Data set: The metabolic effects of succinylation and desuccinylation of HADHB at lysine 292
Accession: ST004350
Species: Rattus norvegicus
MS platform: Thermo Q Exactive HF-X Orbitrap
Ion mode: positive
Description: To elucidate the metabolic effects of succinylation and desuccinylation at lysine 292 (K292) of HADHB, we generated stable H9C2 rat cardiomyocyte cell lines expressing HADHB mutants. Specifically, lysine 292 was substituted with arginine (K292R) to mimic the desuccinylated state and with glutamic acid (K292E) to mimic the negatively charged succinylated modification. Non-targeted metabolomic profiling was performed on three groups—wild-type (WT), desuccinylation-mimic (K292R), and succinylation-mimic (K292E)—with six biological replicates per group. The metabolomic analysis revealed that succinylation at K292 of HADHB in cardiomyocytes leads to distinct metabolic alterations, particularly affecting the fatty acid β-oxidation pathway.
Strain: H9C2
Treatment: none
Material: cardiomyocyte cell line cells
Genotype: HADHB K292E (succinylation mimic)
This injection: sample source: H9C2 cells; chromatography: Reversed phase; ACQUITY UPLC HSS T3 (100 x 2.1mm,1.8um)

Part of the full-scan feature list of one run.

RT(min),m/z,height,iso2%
2.04,460.1946,2.8e6,-
2.04,158.0354,1.7e6,-
2.04,170.5623,1.6e6,-
2.04,307.5154,1.5e6,-
2.04,433.8993,1.3e6,-
2.04,123.0406,1.2e6,-
2.04,253.1182,6.5e5,-
2.04,109.0764,5.9e5,-
2.05,232.1542,7.6e6,-
2.05,184.0971,4.6e6,-
2.05,339.0564,3.9e6,-
2.05,194.0380,2.3e6,-
2.05,178.5490,1.9e6,-
2.05,224.6318,1.7e6,-
2.05,294.6650,1.4e6,-
2.05,264.0813,1.2e6,-
2.05,315.0634,9.2e5,-
2.05,284.9722,7.3e5,-
2.05,152.0706,7.1e5,-
2.05,138.1280,6.2e5,-
2.05,170.0814,6.0e5,-
2.05,371.3157,6.0e5,-
2.06,392.2100,5.4e6,-
2.06,305.1819,2.4e6,-
2.06,319.7026,1.4e6,-
2.06,294.9154,8.2e5,-
2.06,142.0863,7.6e5,-
2.08,223.6340,1.3e6,-
2.08,429.2397,1.3e6,-
2.08,90.0748,6.9e5,-
2.08,596.9281,6.6e5,-
2.08,201.0738,6.1e5,-
2.08,99.0141,6.0e5,-
2.09,206.1329,2.3e6,-
2.09,247.1290,1.4e6,-
2.09,245.0965,6.0e5,-
2.10,307.1722,1.2e6,-
2.10,338.3408,8.5e5,-
2.10,146.9804,6.7e5,-
2.10,310.1806,6.3e5,-
2.12,260.1575,1.6e6,-
2.12,309.6635,1.0e6,-
2.12,187.0951,8.0e5,-
2.12,116.1075,6.7e5,-
2.12,444.2444,6.0e5,-
2.13,407.2278,1.3e6,-
2.13,233.1497,1.2e6,-
2.13,379.3050,6.7e5,-
2.13,85.0514,5.9e5,-
2.14,391.2318,3.3e6,-
2.14,274.0919,1.4e6,-
2.14,186.1360,1.1e6,-
2.14,316.8352,8.8e5,-
2.15,203.1391,3.3e6,-
2.15,504.2650,1.3e6,-
2.15,516.2276,1.0e6,-
2.15,116.0531,8.1e5,-
2.15,429.0887,6.9e5,-
2.15,183.1382,6.2e5,-
2.16,346.5458,1.7e6,-
2.16,279.1964,1.5e6,-
2.16,336.5136,1.5e6,-
2.16,223.0211,1.2e6,-
2.16,171.0634,1.0e6,-
2.16,133.1016,7.3e5,-
2.16,102.0384,6.5e5,-
2.16,255.1707,5.9e5,-
2.18,392.1472,1.4e6,-
2.18,258.6631,1.2e6,-
2.18,611.1829,1.1e6,-
2.18,146.0193,1.0e6,-
2.18,578.9188,8.5e5,-
2.18,224.0917,6.9e5,-
2.18,167.1428,6.5e5,-
2.19,155.9936,6.2e5,-
2.20,265.1715,5.9e6,-
2.20,113.0171,9.7e5,-
2.20,98.9885,6.8e5,-
2.21,111.0445,5.2e6,-
2.23,173.0790,8.4e6,-
2.23,254.0921,2.5e6,-
2.23,118.0733,2.4e6,-
2.23,95.0798,1.8e6,-
2.23,98.9808,1.3e6,-
2.23,520.1403,1.2e6,-
2.23,226.1229,8.6e5,-
2.24,98.5126,8.1e6,-
2.24,123.0971,8.1e6,-
2.24,174.0851,6.8e6,-
2.24,270.1358,4.7e6,-
2.24,190.0840,4.2e6,-
2.24,84.0448,4.2e6,-
2.24,146.0915,3.8e6,-
2.24,120.0765,2.4e6,-
2.24,94.0736,2.0e6,-
2.24,385.7480,1.8e6,-
2.24,324.0690,1.6e6,-
2.24,467.2716,1.3e6,-
2.24,298.9243,1.3e6,-
2.25,147.0989,8.8e6,-
2.25,121.0839,6.5e6,-
2.25,134.0901,3.9e6,-
2.25,145.0844,3.7e6,-
2.25,157.0839,3.6e6,-
2.25,133.0843,2.9e6,-
2.25,208.1165,2.5e6,-
2.25,229.1551,2.4e6,-
2.25,172.0728,2.2e6,-
2.25,162.1104,2.2e6,-
2.25,164.1007,2.0e6,-
2.25,82.5377,1.8e6,-
2.25,163.1244,1.7e6,-
2.25,115.0545,1.4e6,-
2.25,295.1655,1.3e6,-
2.25,119.0797,1.2e6,-
2.25,537.1658,1.1e6,-
2.25,135.1005,1.0e6,-
2.25,597.9078,9.2e5,-
2.25,88.1127,8.3e5,-
2.26,170.0602,5.3e6,-
2.26,414.2195,5.2e6,-
2.26,376.5512,3.9e6,-
2.26,99.5126,1.9e6,-
2.26,409.1853,1.7e6,-
2.26,142.0654,1.6e6,-
2.26,152.9949,1.5e6,-
2.26,139.4974,9.1e5,-
2.28,132.0816,7.6e6,-
2.28,136.0220,7.6e6,-
2.28,227.0790,6.0e6,-
2.28,130.0652,4.4e6,-
2.28,143.0732,2.7e6,-
2.28,536.1649,1.8e6,-
2.28,169.9774,1.1e6,-
2.29,217.4618,2.3e6,-
2.29,350.7047,2.3e6,-
2.29,610.1860,1.9e6,-
2.29,160.0757,1.7e6,-
2.29,249.0607,1.5e6,-
2.30,184.0830,8.2e5,-
2.31,401.2514,5.2e6,-
2.31,474.2937,2.0e6,-
2.31,327.5122,1.8e6,-
2.31,206.9917,1.3e6,-
2.31,247.1651,1.2e6,-
2.31,233.8768,1.1e6,-
2.31,142.0263,9.7e5,-
2.33,231.1699,6.1e6,-
2.33,268.9979,1.4e6,-
2.33,95.0608,9.4e5,-
2.33,95.0690,9.2e5,-
2.34,567.4878,7.2e6,-
2.34,410.1059,5.3e6,-
2.34,944.1366,2.2e6,-
2.34,205.0090,1.3e6,-
2.34,110.0248,9.1e5,-
2.34,222.1123,8.8e5,-
2.35,112.0762,3.9e6,-
2.35,260.1615,2.3e6,-
2.35,292.6928,1.5e6,-
2.35,126.0332,1.2e6,-
2.35,338.3418,1.1e6,-
2.35,132.0658,1.0e6,-
2.35,106.0503,1.0e6,-
2.35,281.1145,9.8e5,-
2.35,684.1982,9.1e5,-
2.35,153.0345,9.0e5,-
2.35,161.0807,8.9e5,-
2.36,141.0103,7.1e6,-
2.36,81.5211,6.6e6,-
2.36,117.0574,3.9e6,-
2.36,137.0152,3.1e6,-
2.36,564.2947,3.0e6,-
2.36,618.8124,3.0e6,-
2.36,102.5358,2.3e6,-
2.36,241.0743,2.1e6,-
2.36,204.9951,2.1e6,-
2.36,244.0116,1.9e6,-
2.36,561.2839,1.9e6,-
2.36,320.1671,1.8e6,-
2.36,143.0075,1.8e6,-
2.36,222.6499,1.8e6,-
2.36,222.0294,1.5e6,-
2.36,155.0394,1.2e6,-
2.36,97.0402,1.2e6,-
2.36,83.0862,1.1e6,-
2.36,139.0124,1.1e6,-
2.36,483.9912,1.0e6,-
2.36,145.1221,8.9e5,-
2.36,369.3526,8.5e5,-
2.36,82.0657,8.1e5,-
2.36,144.0239,8.0e5,-
2.36,172.1699,6.5e5,-
2.38,256.1759,5.8e6,-
2.38,618.5655,2.5e6,-
2.38,561.5338,1.8e6,-
2.38,277.1051,1.8e6,-
2.38,331.1979,1.7e6,-
2.38,369.2046,1.7e6,-
2.38,256.8490,1.6e6,-
